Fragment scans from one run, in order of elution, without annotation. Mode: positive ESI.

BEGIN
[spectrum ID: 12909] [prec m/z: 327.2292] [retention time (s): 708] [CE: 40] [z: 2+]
idx|Product m/z|relative abundance (%)
1|56.966|19
2|67.055|7
3|81.071|7
4|84.960|13
5|95.086|6
6|149.012|5
7|158.928|6
8|174.900|6
9|196.112|9
10|197.120|6
11|232.928|13
12|248.901|8
13|250.939|5
14|295.195|21
15|300.958|5
16|312.898|6
17|313.205|100
18|314.208|9
19|317.179|18
20|319.195|10
21|331.215|32
22|337.204|6
END

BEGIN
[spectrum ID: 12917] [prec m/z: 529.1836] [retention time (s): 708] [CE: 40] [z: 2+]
idx|Product m/z|relative abundance (%)
1|81.071|20
2|84.960|26
3|86.097|30
4|95.086|16
5|158.928|41
6|186.923|25
7|204.934|17
8|214.021|20
9|214.918|39
10|232.928|100
11|250.939|40
12|310.916|22
13|319.194|14
14|481.936|61
15|483.176|15
16|502.330|14
17|506.179|56
18|506.682|25
19|575.504|44
20|576.508|17
21|842.518|21
22|843.526|11
END

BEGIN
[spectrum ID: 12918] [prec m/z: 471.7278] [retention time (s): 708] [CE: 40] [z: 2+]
idx|Product m/z|relative abundance (%)
1|67.055|35
2|81.071|40
3|86.097|84
4|95.086|39
5|125.000|28
6|214.607|69
7|232.928|37
8|252.887|50
9|270.897|50
10|313.206|48
11|319.194|51
12|326.888|74
13|337.204|35
14|385.961|68
15|441.125|56
16|448.230|39
17|448.728|64
18|449.227|37
19|456.216|65
20|478.331|33
21|502.329|100
22|575.503|97
END

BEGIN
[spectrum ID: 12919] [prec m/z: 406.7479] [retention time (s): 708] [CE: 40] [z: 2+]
idx|Product m/z|relative abundance (%)
1|56.966|15
2|57.071|12
3|71.074|10
4|81.070|11
5|84.960|17
6|86.097|60
7|125.000|20
8|158.928|16
9|163.015|23
10|184.074|11
11|214.694|40
12|232.929|26
13|321.231|14
14|329.178|12
15|333.147|14
16|335.166|99
17|336.170|20
18|375.258|87
19|393.267|27
20|478.329|100
21|479.334|24
22|502.328|16
END

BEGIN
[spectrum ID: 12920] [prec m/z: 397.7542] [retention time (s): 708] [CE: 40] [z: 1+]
idx|Product m/z|relative abundance (%)
1|56.966|17
2|57.071|4
3|71.074|8
4|71.953|3
5|81.071|3
6|84.960|3
7|86.097|41
8|95.086|3
9|98.985|3
10|110.976|4
11|125.000|15
12|163.016|16
13|180.957|3
14|184.074|6
15|313.205|9
16|319.195|100
17|331.216|3
18|337.205|69
19|338.240|3
20|351.221|9
21|360.221|3
22|366.232|4
END

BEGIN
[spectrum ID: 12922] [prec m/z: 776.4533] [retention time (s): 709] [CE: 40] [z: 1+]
idx|Product m/z|relative abundance (%)
1|56.965|13
2|74.101|9
3|118.920|13
4|136.931|88
5|154.942|100
6|172.953|53
7|186.924|10
8|192.958|17
9|210.968|54
10|228.979|23
11|300.969|45
12|317.179|26
13|319.196|28
14|453.172|59
15|455.188|33
16|471.180|35
17|473.195|59
18|710.155|11
19|776.451|50
END

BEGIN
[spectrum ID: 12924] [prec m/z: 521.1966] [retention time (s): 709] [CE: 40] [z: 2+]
idx|Product m/z|relative abundance (%)
1|81.070|5
2|84.960|7
3|192.889|5
4|214.473|8
5|232.928|7
6|274.052|9
7|283.058|5
8|313.206|7
9|319.195|20
10|337.205|13
11|354.873|5
12|447.178|5
13|449.129|5
14|456.183|6
15|473.130|7
16|475.191|7
17|484.196|5
18|498.194|34
19|498.695|16
20|507.199|100
21|507.700|39
22|508.203|6
END

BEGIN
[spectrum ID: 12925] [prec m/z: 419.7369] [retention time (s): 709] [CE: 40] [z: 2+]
idx|Product m/z|relative abundance (%)
1|84.960|8
2|98.976|17
3|110.976|12
4|128.986|8
5|200.091|4
6|217.753|9
7|226.604|10
8|232.605|4
9|232.928|7
10|233.612|5
11|235.608|10
12|250.939|4
13|269.622|5
14|283.195|9
15|295.194|6
16|336.222|4
17|396.734|100
18|397.236|36
19|397.729|7
20|405.739|13
21|406.239|5
22|419.736|19
END

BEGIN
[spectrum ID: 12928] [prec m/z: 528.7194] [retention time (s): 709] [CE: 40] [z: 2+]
idx|Product m/z|relative abundance (%)
1|81.071|16
2|84.960|36
3|86.097|32
4|95.086|16
5|158.928|40
6|186.923|25
7|204.934|16
8|214.918|38
9|232.928|100
10|250.939|45
11|310.916|23
12|319.195|15
13|481.936|60
14|483.179|15
15|502.331|15
16|506.180|56
17|506.681|14
18|514.328|13
19|528.720|34
20|575.504|51
21|576.505|13
22|842.522|20
END

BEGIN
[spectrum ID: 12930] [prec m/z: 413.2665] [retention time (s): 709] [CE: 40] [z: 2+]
idx|Product m/z|relative abundance (%)
1|84.960|15
2|86.097|9
3|158.928|17
4|162.920|13
5|186.923|11
6|190.915|9
7|213.659|33
8|214.918|14
9|218.911|9
10|232.928|40
11|236.921|29
12|250.938|19
13|254.932|12
14|282.905|30
15|300.916|9
16|301.142|9
17|319.194|12
18|339.220|12
19|366.880|26
20|384.892|15
21|413.266|100
22|506.362|10
END

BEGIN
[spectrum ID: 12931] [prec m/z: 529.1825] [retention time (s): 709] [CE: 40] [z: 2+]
idx|Product m/z|relative abundance (%)
1|81.071|16
2|84.960|33
3|86.097|29
4|95.086|16
5|158.928|40
6|186.923|25
7|204.934|15
8|214.918|42
9|215.569|16
10|232.928|100
11|250.939|43
12|310.917|21
13|319.195|14
14|443.164|11
15|481.936|56
16|483.178|15
17|502.330|14
18|506.179|67
19|506.681|32
20|575.503|40
21|576.508|17
22|842.523|21
END

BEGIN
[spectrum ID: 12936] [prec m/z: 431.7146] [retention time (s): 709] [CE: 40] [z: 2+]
idx|Product m/z|relative abundance (%)
1|84.960|10
2|136.931|13
3|154.942|12
4|192.889|5
5|210.968|8
6|306.279|8
7|319.194|18
8|337.205|10
9|350.237|8
10|362.236|13
11|408.712|100
12|409.213|41
13|409.714|6
14|417.717|6
15|422.708|11
16|423.211|6
17|424.193|14
18|431.714|42
19|442.203|7
20|455.187|5
21|473.127|4
22|473.197|11
END

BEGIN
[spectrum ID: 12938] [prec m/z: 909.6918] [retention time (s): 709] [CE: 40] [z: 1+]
idx|Product m/z|relative abundance (%)
1|81.070|2
2|101.074|3
3|101.080|2
4|260.842|2
5|300.949|3
6|326.067|2
7|360.782|2
8|365.752|2
9|909.698|100
END

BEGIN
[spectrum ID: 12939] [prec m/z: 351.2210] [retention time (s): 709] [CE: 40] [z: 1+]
idx|Product m/z|relative abundance (%)
1|56.966|15
2|84.960|12
3|90.977|9
4|110.976|5
5|114.918|4
6|132.929|13
7|158.928|6
8|160.924|26
9|178.934|10
10|188.919|22
11|206.929|40
12|218.869|4
13|224.939|22
14|232.928|6
15|282.905|4
16|318.878|5
17|319.194|100
18|320.197|10
19|336.887|23
20|337.205|72
21|338.204|7
22|351.221|9
END

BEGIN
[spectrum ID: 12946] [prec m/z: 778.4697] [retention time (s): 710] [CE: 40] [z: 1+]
idx|Product m/z|relative abundance (%)
1|56.966|7
2|118.921|6
3|136.931|69
4|154.942|82
5|172.952|44
6|184.074|5
7|190.963|7
8|192.957|13
9|210.968|51
10|228.979|35
11|300.957|7
12|306.279|5
13|319.194|35
14|337.205|25
15|399.161|8
16|424.192|6
17|442.202|9
18|455.187|54
19|473.198|100
20|474.199|6
21|487.215|8
22|778.469|64
END

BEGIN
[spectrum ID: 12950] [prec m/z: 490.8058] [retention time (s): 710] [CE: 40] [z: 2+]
idx|Product m/z|relative abundance (%)
1|84.960|20
2|158.928|36
3|176.939|8
4|186.923|30
5|204.934|13
6|214.918|46
7|216.196|5
8|232.928|100
9|246.944|8
10|250.939|38
11|255.945|3
12|264.955|4
13|317.179|3
14|344.876|12
15|362.886|52
16|376.902|5
17|380.897|34
18|394.912|5
19|458.855|5
20|467.210|6
21|467.710|4
22|476.867|3
END

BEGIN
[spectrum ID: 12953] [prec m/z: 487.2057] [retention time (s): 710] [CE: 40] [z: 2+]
idx|Product m/z|relative abundance (%)
1|84.960|13
2|136.931|26
3|154.942|25
4|158.928|13
5|172.952|13
6|192.958|12
7|210.968|19
8|214.919|11
9|215.043|34
10|228.979|11
11|232.929|31
12|250.939|12
13|319.195|16
14|337.206|13
15|448.229|23
16|448.731|13
17|455.188|35
18|464.204|38
19|464.707|18
20|473.127|37
21|473.197|100
22|491.141|12
END

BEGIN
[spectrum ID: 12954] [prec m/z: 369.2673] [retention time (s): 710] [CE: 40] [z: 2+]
idx|Product m/z|relative abundance (%)
1|56.966|15
2|84.960|32
3|158.928|22
4|176.939|5
5|186.923|12
6|188.918|5
7|204.934|9
8|206.929|6
9|214.892|25
10|214.918|13
11|232.928|46
12|246.944|4
13|250.939|19
14|300.962|7
15|337.242|33
16|341.132|4
17|354.852|10
18|355.204|5
19|355.252|100
20|356.257|9
21|372.864|11
22|373.264|19
END

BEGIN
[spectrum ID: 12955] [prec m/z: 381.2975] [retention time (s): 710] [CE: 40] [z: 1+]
idx|Product m/z|relative abundance (%)
1|84.960|60
2|88.953|14
3|158.928|54
4|162.921|51
5|174.900|18
6|176.939|16
7|180.931|16
8|186.923|22
9|190.916|19
10|192.911|11
11|204.933|17
12|208.927|19
13|214.886|11
14|214.920|17
15|218.911|20
16|232.928|73
17|236.921|100
18|250.939|45
19|254.932|45
20|354.207|10
21|366.878|25
22|381.299|76
END

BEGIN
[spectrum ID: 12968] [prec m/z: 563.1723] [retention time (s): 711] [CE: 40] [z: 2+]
idx|Product m/z|relative abundance (%)
1|84.960|52
2|158.928|35
3|176.939|17
4|186.923|34
5|188.919|16
6|204.934|25
7|214.917|34
8|216.778|46
9|232.928|100
10|250.939|38
11|300.961|19
12|319.195|45
13|323.035|15
14|337.206|25
15|362.885|16
16|477.158|16
17|489.154|16
18|512.155|33
19|517.167|33
20|540.167|41
21|549.178|20
22|563.172|91
END

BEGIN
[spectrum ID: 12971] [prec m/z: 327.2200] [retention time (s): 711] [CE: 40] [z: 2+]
idx|Product m/z|relative abundance (%)
1|56.966|16
2|84.960|19
3|158.928|5
4|174.901|8
5|192.910|5
6|213.674|7
7|213.700|13
8|214.919|4
9|232.928|12
10|248.901|14
11|250.939|5
12|266.911|6
13|267.930|4
14|295.195|22
15|298.884|8
16|300.966|5
17|312.897|12
18|313.205|100
19|314.209|10
20|317.179|7
21|327.223|11
22|331.216|32
END

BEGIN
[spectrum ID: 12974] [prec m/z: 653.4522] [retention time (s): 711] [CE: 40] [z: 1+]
idx|Product m/z|relative abundance (%)
1|80.025|30
2|99.077|31
3|103.911|30
4|104.861|28
5|149.075|29
6|158.927|28
7|232.928|39
8|300.920|31
9|300.972|100
10|305.885|28
11|316.277|26
12|317.179|36
13|323.033|26
END

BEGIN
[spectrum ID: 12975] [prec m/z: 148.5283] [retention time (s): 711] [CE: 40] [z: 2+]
idx|Product m/z|relative abundance (%)
1|62.375|4
2|70.997|3
3|75.300|3
4|84.960|100
5|102.971|6
6|111.767|3
7|113.979|2
8|116.986|3
9|217.132|26
10|239.082|3
END

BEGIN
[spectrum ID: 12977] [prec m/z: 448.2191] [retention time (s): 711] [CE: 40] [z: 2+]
idx|Product m/z|relative abundance (%)
1|84.960|22
2|158.928|17
3|160.923|44
4|178.934|14
5|186.923|14
6|188.918|100
7|204.934|9
8|206.929|94
9|214.186|15
10|214.227|8
11|214.917|12
12|224.939|45
13|232.928|30
14|250.939|13
15|256.904|9
16|312.931|9
17|318.877|18
18|319.193|12
19|336.887|70
20|354.897|52
21|425.215|38
22|425.718|18
END

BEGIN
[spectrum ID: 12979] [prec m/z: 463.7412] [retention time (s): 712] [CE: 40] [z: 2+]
idx|Product m/z|relative abundance (%)
1|67.055|29
2|81.070|33
3|86.097|77
4|95.086|26
5|125.000|21
6|158.928|22
7|163.016|24
8|214.078|24
9|232.929|29
10|309.624|25
11|310.917|48
12|313.206|20
13|319.195|19
14|328.927|25
15|369.989|31
16|425.152|69
17|440.738|43
18|443.163|80
19|444.166|17
20|463.741|100
21|502.329|83
22|575.503|32
END

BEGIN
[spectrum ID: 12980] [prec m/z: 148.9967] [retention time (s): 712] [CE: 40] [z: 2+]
idx|Product m/z|relative abundance (%)
1|56.816|4
2|62.379|6
3|70.730|4
4|73.752|4
5|81.062|3
6|84.960|100
7|135.112|4
8|216.787|32
END

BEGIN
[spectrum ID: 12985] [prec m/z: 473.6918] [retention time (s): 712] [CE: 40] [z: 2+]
idx|Product m/z|relative abundance (%)
1|84.960|25
2|136.931|9
3|154.942|11
4|158.928|18
5|186.923|14
6|214.918|18
7|215.246|11
8|215.272|9
9|220.884|10
10|232.928|40
11|238.895|17
12|250.939|15
13|256.904|13
14|319.195|10
15|350.237|21
16|362.237|48
17|362.886|12
18|363.239|10
19|380.896|9
20|473.690|100
21|585.145|60
22|586.147|13
END

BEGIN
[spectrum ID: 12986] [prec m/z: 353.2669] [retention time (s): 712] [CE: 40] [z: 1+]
idx|Product m/z|relative abundance (%)
1|56.966|27
2|84.960|40
3|110.975|6
4|158.928|16
5|160.924|5
6|174.901|9
7|176.939|5
8|186.923|7
9|188.919|5
10|192.912|6
11|204.934|11
12|206.929|9
13|220.906|4
14|232.929|17
15|250.939|9
16|300.968|16
17|301.912|7
18|321.210|66
19|338.885|6
20|339.220|100
21|340.225|11
22|353.269|78
END

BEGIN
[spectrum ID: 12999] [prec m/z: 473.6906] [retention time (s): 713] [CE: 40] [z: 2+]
idx|Product m/z|relative abundance (%)
1|84.960|32
2|136.931|14
3|154.942|15
4|158.928|29
5|186.923|21
6|204.934|10
7|213.993|17
8|214.917|33
9|220.884|11
10|232.928|68
11|238.894|17
12|250.939|28
13|256.905|10
14|319.196|14
15|350.236|20
16|362.237|58
17|362.887|19
18|363.238|11
19|380.896|14
20|473.690|100
21|585.145|59
22|586.145|15
END

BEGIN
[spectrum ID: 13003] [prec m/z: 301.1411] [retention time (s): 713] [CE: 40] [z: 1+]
idx|Product m/z|relative abundance (%)
1|56.943|7
2|56.965|3
3|84.960|24
4|88.953|3
5|148.899|4
6|180.845|4
7|180.894|3
8|198.854|29
9|204.890|3
10|216.866|4
11|222.900|11
12|226.849|8
13|240.910|13
14|244.860|25
15|254.844|26
16|254.891|6
17|268.860|4
18|272.855|42
19|272.905|7
20|273.857|3
21|286.870|5
22|301.141|100
END

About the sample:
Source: Triticum aestivum
Acquired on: Thermo Q Exactive HF-X Orbitrap
Material: grain
Strain: Zhoumai 22
Extract: 80% methanol
Method: positive polarity, C18
Run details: chromatography: Reversed phase; Thermo Hypersil GOLD C18 (100 x 2.1mm, 1.9um); sample source: wheat grains
Data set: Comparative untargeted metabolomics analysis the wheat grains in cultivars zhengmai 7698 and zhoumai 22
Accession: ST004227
